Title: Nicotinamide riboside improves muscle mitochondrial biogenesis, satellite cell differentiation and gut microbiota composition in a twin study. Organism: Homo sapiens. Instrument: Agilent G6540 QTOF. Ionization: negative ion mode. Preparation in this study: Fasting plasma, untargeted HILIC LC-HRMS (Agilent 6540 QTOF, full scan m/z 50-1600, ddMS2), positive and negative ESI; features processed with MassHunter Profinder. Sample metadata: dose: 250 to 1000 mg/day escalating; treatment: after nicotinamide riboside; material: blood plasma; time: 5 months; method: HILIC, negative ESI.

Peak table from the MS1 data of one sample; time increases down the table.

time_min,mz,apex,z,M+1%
11.95,705.002,1.1e3,-,-
11.95,695.003,9.2e2,-,-
11.96,552.998,1.2e3,-,-
11.96,424.991,1.2e3,-,-
11.96,628.997,1.2e3,-,-
11.96,610.996,1.1e3,-,-
11.96,745.002,1.0e3,-,-
11.96,240.990,9.6e2,-,-
11.96,879.006,9.3e2,-,-
11.96,961.005,8.7e2,-,-
11.96,925.005,8.2e2,-,-
11.97,589.000,1.3e3,-,-
11.97,486.998,1.2e3,-,-
11.97,643.002,1.2e3,-,-
11.98,637.000,1.3e3,-,-
11.98,448.992,1.2e3,-,-
11.98,598.999,1.2e3,-,-
11.98,791.005,1.2e3,-,-
11.98,761.003,1.1e3,-,-
11.98,753.005,1.1e3,-,-
11.98,460.993,1.0e3,-,-
11.98,288.997,1.0e3,-,-
11.98,402.989,1.0e3,-,-
11.98,913.006,9.3e2,-,-
11.98,328.993,8.9e2,-,-
11.98,723.011,8.7e2,-,-
11.98,1167.019,8.1e2,-,-
11.99,593.001,1.2e3,-,-
11.99,94.995,8.7e2,-,-
11.99,699.007,8.7e2,-,-
12.00,370.996,1.3e3,-,-
12.00,587.001,1.3e3,-,-
12.00,338.993,1.2e3,-,-
12.00,619.007,1.1e3,-,-
12.00,316.989,1.1e3,-,-
12.00,488.991,1.1e3,-,-
12.00,825.004,8.4e2,-,-
12.01,813.005,1.3e3,-,-
12.01,412.999,1.2e3,-,-
12.01,414.997,1.0e3,-,-
12.01,875.008,9.0e2,-,-
12.02,526.996,1.3e3,-,-
12.02,306.999,1.1e3,-,-
12.02,284.995,9.0e2,-,-
12.02,823.003,8.7e2,-,-
12.02,706.995,8.4e2,-,-
12.03,322.996,1.3e3,-,-
12.03,644.998,1.2e3,-,-
12.03,448.995,1.1e3,-,-
12.04,362.994,1.3e3,-,-
12.04,416.996,1.3e3,-,-
12.04,334.993,1.2e3,-,-
12.04,246.998,1.1e3,-,-
12.04,569.004,1.1e3,-,-
12.04,302.990,1.0e3,-,-
12.04,869.006,9.2e2,-,-
12.04,915.006,8.3e2,-,-
12.05,785.010,9.3e2,-,-
12.05,847.009,8.3e2,-,-
12.06,520.999,1.2e3,-,-
12.06,402.996,1.2e3,-,-
12.06,364.993,1.0e3,-,-
12.06,835.000,9.8e2,-,-
12.06,806.998,9.5e2,-,-
12.06,843.003,9.5e2,-,-
12.06,750.995,8.7e2,-,-
12.07,610.998,1.2e3,-,-
12.07,338.997,1.1e3,-,-
12.07,849.012,1.0e3,-,-
12.07,286.985,1.0e3,-,-
12.07,799.002,9.2e2,-,-
12.07,310.993,8.6e2,-,-
12.07,1097.018,8.4e2,-,-
12.08,809.007,1.2e3,-,-
12.08,306.994,1.1e3,-,-
12.08,330.996,1.0e3,-,-
12.08,701.000,1.0e3,-,-
12.08,320.995,9.9e2,-,-
12.08,861.008,9.2e2,-,-
12.08,494.998,8.5e2,-,-
12.09,717.007,1.1e3,-,-
12.09,857.007,9.7e2,-,-
12.09,811.006,9.1e2,-,-
12.09,853.004,8.8e2,-,-
12.09,1009.014,8.3e2,-,-
12.10,631.002,1.3e3,-,-
12.10,761.000,1.2e3,-,-
12.10,404.997,1.1e3,-,-
12.10,259.000,1.1e3,-,-
12.10,793.005,1.0e3,-,-
12.10,772.997,9.6e2,-,-
12.10,927.005,8.8e2,-,-
12.11,613.004,1.2e3,-,-
12.11,737.001,1.1e3,-,-
12.11,707.006,1.0e3,-,-
12.11,853.017,8.2e2,-,-
12.12,779.003,9.8e2,-,-
12.12,168.990,8.4e2,-,-
12.13,460.999,1.3e3,-,-
12.13,627.000,1.1e3,-,-
